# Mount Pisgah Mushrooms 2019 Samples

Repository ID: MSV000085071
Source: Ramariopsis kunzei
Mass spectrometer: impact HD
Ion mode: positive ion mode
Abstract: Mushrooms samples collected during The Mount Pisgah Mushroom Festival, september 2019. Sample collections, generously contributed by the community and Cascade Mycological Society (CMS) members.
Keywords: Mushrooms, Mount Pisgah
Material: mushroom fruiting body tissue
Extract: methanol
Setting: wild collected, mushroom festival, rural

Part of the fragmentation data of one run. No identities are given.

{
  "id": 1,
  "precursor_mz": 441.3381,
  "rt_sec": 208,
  "peak_list": [[114.078, 0.179], [131.106, 0.372], [163.093, 0.075], [223.118, 0.288], [238.166, 0.093], [254.162, 0.066], [256.178, 0.111], [275.187, 0.185], [293.200, 1.000], [294.202, 0.198], [315.230, 0.163], [382.286, 0.109], [424.311, 0.064], [441.338, 0.348]]
}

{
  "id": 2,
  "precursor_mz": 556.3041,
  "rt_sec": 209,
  "peak_list": [[141.026, 0.431], [143.006, 0.181], [433.246, 0.189], [435.227, 0.240], [451.258, 0.635], [452.261, 0.184], [453.238, 0.802], [454.240, 0.199], [479.277, 0.341], [494.301, 0.785], [495.304, 0.289], [512.312, 1.000], [513.316, 0.313], [514.318, 0.146]]
}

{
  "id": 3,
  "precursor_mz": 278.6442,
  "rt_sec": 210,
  "peak_list": [[107.060, 0.070], [118.062, 0.219], [125.073, 0.067], [141.026, 1.000], [142.029, 0.075], [143.006, 0.180], [151.091, 0.094], [163.093, 0.057], [169.047, 0.170], [184.072, 0.254], [185.020, 0.170], [200.105, 0.132], [202.083, 0.171], [246.077, 0.058]]
}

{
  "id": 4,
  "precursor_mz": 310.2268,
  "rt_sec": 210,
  "peak_list": [[80.022, 0.049], [174.108, 0.029], [192.121, 0.091], [194.136, 0.046], [210.132, 0.035], [246.208, 0.021], [264.182, 0.041], [264.219, 0.126], [265.223, 0.021], [274.204, 0.055], [282.232, 0.020], [292.216, 1.000], [293.219, 0.183], [310.227, 0.532]]
}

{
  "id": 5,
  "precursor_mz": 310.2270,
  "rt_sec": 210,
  "peak_list": [[80.022, 0.062], [174.109, 0.025], [192.120, 0.105], [194.135, 0.031], [210.134, 0.030], [264.182, 0.023], [264.219, 0.145], [274.204, 0.042], [282.230, 0.025], [290.201, 0.039], [292.215, 1.000], [293.218, 0.197], [308.216, 0.041], [310.227, 0.484]]
}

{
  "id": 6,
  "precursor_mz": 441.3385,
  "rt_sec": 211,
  "peak_list": [[95.023, 0.053], [114.078, 0.273], [131.106, 0.416], [163.092, 0.053], [223.118, 0.229], [224.120, 0.046], [238.165, 0.088], [256.178, 0.125], [275.189, 0.118], [293.199, 1.000], [294.202, 0.208], [315.229, 0.178], [382.287, 0.123], [441.338, 0.335]]
}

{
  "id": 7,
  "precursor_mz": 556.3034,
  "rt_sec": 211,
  "peak_list": [[143.005, 0.205], [293.200, 0.166], [435.226, 0.217], [451.257, 0.088], [453.238, 0.485], [454.240, 0.139], [479.277, 0.226], [480.282, 0.095], [494.301, 0.757], [495.302, 0.211], [496.305, 0.082], [512.313, 1.000], [513.316, 0.319], [514.320, 0.146]]
}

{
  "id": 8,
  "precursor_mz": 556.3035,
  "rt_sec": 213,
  "peak_list": [[143.006, 0.241], [168.041, 0.125], [201.076, 0.086], [293.199, 0.136], [435.227, 0.154], [453.236, 0.285], [454.240, 0.065], [479.278, 0.187], [494.301, 0.826], [495.304, 0.231], [496.306, 0.093], [512.312, 1.000], [513.315, 0.325], [514.316, 0.123]]
}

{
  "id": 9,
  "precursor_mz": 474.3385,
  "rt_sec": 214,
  "peak_list": [[102.066, 0.019], [103.014, 0.063], [162.092, 1.000], [163.096, 0.095], [168.058, 0.013], [277.204, 0.021], [474.339, 0.402]]
}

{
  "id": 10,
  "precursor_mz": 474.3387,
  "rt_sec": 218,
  "peak_list": [[95.028, 0.028], [102.066, 0.030], [103.013, 0.038], [162.093, 1.000], [163.096, 0.130], [168.056, 0.109], [181.103, 0.030], [223.119, 0.050], [275.187, 0.039], [293.199, 0.147], [405.266, 0.034], [471.291, 0.026], [471.364, 0.036], [474.337, 0.423]]
}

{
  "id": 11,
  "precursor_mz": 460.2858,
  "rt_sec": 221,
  "peak_list": [[84.017, 0.284], [102.030, 0.188], [130.027, 0.794], [136.040, 0.143], [148.039, 1.000], [174.094, 0.113], [250.130, 0.358], [251.131, 0.105], [252.182, 0.136], [268.143, 0.133], [270.193, 0.657], [271.198, 0.164], [293.199, 0.381], [316.200, 0.262]]
}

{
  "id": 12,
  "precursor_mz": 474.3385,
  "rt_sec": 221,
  "peak_list": [[102.066, 0.021], [103.014, 0.069], [162.061, 0.010], [162.093, 1.000], [163.096, 0.092], [277.204, 0.020], [293.199, 0.013], [472.322, 0.030], [474.338, 0.385]]
}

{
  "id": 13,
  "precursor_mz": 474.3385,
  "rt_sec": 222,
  "peak_list": [[102.066, 0.017], [103.014, 0.067], [162.058, 0.011], [162.093, 1.000], [163.095, 0.084], [164.097, 0.012], [472.322, 0.010], [474.338, 0.311]]
}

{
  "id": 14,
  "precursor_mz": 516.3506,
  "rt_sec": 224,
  "peak_list": [[145.029, 0.135], [204.107, 1.000], [205.108, 0.146], [248.149, 0.175], [275.189, 0.083], [277.202, 0.084], [290.199, 0.194], [293.199, 0.474], [295.211, 0.105], [310.167, 0.089], [382.188, 0.082], [416.232, 0.135], [475.307, 0.222], [516.349, 0.392]]
}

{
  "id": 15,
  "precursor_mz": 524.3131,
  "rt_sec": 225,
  "peak_list": [[127.009, 0.147], [145.022, 0.093], [209.094, 0.110], [237.091, 0.070], [255.102, 0.077], [277.202, 0.035], [293.199, 0.034], [403.235, 0.029], [421.246, 0.919], [422.249, 0.271], [423.247, 0.077], [480.321, 1.000], [481.324, 0.313], [482.322, 0.092]]
}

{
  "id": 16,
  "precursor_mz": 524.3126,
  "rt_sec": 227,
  "peak_list": [[127.009, 0.147], [145.022, 0.170], [185.079, 0.077], [209.095, 0.081], [237.091, 0.052], [255.102, 0.049], [403.234, 0.029], [421.246, 0.845], [422.249, 0.237], [423.246, 0.060], [480.321, 1.000], [481.324, 0.295], [482.322, 0.086], [524.308, 0.026]]
}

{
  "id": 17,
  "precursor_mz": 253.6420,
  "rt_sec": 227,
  "peak_list": [[93.041, 0.070], [95.059, 0.127], [96.062, 0.085], [99.997, 0.124], [105.047, 0.077], [126.001, 0.068], [127.010, 1.000], [129.005, 0.119], [131.062, 0.113], [185.081, 0.261], [186.088, 0.640], [211.111, 0.068], [230.077, 0.214], [231.079, 0.071]]
}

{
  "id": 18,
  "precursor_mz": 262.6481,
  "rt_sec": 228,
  "peak_list": [[81.042, 0.049], [95.060, 0.049], [126.002, 0.048], [127.009, 1.000], [128.011, 0.067], [133.078, 0.039], [147.096, 0.050], [165.108, 0.048], [185.079, 0.154], [186.088, 0.608], [187.090, 0.056], [214.200, 0.148], [230.080, 0.224], [253.123, 0.044]]
}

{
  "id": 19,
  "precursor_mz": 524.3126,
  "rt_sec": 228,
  "peak_list": [[127.010, 0.187], [145.022, 0.378], [146.024, 0.035], [185.080, 0.317], [186.086, 0.100], [277.203, 0.096], [295.215, 0.029], [309.153, 0.061], [421.246, 0.198], [422.249, 0.058], [480.321, 1.000], [481.324, 0.326], [482.323, 0.090], [524.312, 0.038]]
}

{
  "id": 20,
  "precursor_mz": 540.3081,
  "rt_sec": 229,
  "peak_list": [[141.026, 0.105], [143.006, 0.202], [225.090, 0.121], [253.087, 0.081], [419.231, 0.104], [435.262, 0.149], [437.242, 0.465], [438.245, 0.127], [463.282, 0.203], [478.306, 0.838], [479.309, 0.255], [496.317, 1.000], [497.320, 0.321], [498.318, 0.089]]
}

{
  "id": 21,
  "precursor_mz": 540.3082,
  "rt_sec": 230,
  "peak_list": [[143.006, 0.185], [225.090, 0.104], [253.087, 0.073], [419.230, 0.101], [437.241, 0.475], [438.245, 0.127], [463.282, 0.233], [464.285, 0.069], [478.305, 0.862], [479.309, 0.260], [480.308, 0.072], [496.317, 1.000], [497.320, 0.318], [498.318, 0.089]]
}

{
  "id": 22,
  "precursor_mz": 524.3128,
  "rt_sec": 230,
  "peak_list": [[127.009, 0.151], [145.021, 0.150], [185.080, 0.048], [209.094, 0.118], [237.091, 0.064], [255.102, 0.062], [277.203, 0.030], [421.246, 0.815], [422.249, 0.228], [423.248, 0.060], [480.321, 1.000], [481.324, 0.309], [482.322, 0.091], [524.314, 0.027]]
}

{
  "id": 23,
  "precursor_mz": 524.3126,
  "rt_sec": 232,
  "peak_list": [[127.010, 0.162], [145.021, 0.108], [209.094, 0.167], [210.097, 0.027], [237.091, 0.089], [255.102, 0.070], [277.203, 0.034], [403.234, 0.034], [421.246, 1.000], [422.250, 0.266], [423.247, 0.075], [480.322, 0.957], [481.324, 0.284], [482.323, 0.089]]
}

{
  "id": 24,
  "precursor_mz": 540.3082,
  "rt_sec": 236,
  "peak_list": [[143.006, 0.237], [225.090, 0.168], [253.087, 0.108], [419.231, 0.114], [437.242, 0.481], [438.245, 0.131], [463.282, 0.245], [464.285, 0.071], [478.306, 0.865], [479.309, 0.263], [480.307, 0.073], [496.317, 1.000], [497.321, 0.305], [498.318, 0.091]]
}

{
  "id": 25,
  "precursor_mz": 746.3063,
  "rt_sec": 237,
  "peak_list": [[136.054, 0.602], [146.039, 0.629], [223.092, 0.326], [233.077, 0.517], [236.093, 0.450], [248.114, 0.643], [249.073, 0.325], [264.089, 0.267], [293.199, 0.479], [323.130, 1.000], [351.124, 0.268], [396.266, 0.430], [414.160, 0.278], [421.174, 0.331]]
}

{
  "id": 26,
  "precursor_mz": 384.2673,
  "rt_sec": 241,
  "peak_list": [[95.023, 0.041], [165.108, 0.071], [196.115, 0.043], [220.154, 0.060], [236.152, 0.048], [254.162, 1.000], [255.164, 0.160], [278.163, 0.048], [293.199, 0.066], [348.244, 0.182], [349.250, 0.044], [366.255, 0.094], [382.287, 0.331], [384.265, 0.049]]
}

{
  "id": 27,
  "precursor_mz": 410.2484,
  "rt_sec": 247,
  "peak_list": [[147.094, 0.075], [149.075, 0.084], [165.118, 0.259], [170.062, 0.106], [220.154, 0.095], [221.186, 0.095], [223.117, 0.111], [238.165, 0.174], [275.189, 0.084], [293.200, 0.335], [364.277, 0.153], [382.288, 0.155], [391.325, 1.000], [392.328, 0.227]]
}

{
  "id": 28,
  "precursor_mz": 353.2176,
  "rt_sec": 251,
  "peak_list": [[99.996, 0.035], [127.009, 1.000], [128.013, 0.089], [129.006, 0.061], [141.026, 0.023], [171.075, 0.053], [183.077, 0.060], [197.093, 0.025], [307.211, 0.020], [335.206, 0.445], [336.210, 0.112], [337.208, 0.026], [351.206, 0.076], [353.217, 0.981]]
}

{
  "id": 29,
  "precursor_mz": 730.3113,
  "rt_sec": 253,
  "peak_list": [[120.057, 0.594], [146.039, 0.532], [223.093, 0.415], [232.118, 0.517], [233.077, 0.550], [236.092, 0.417], [249.073, 0.417], [264.089, 0.327], [323.129, 1.000], [351.125, 0.217], [368.153, 0.266], [405.174, 0.497], [414.159, 0.337], [492.209, 0.258]]
}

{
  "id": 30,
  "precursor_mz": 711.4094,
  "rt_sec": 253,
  "peak_list": [[162.071, 0.138], [177.072, 0.353], [194.100, 0.161], [223.117, 0.125], [275.188, 0.074], [291.122, 0.218], [293.199, 1.000], [294.203, 0.189], [323.150, 0.166], [341.161, 0.400], [342.165, 0.068], [383.173, 0.199], [383.233, 0.169], [401.185, 0.075]]
}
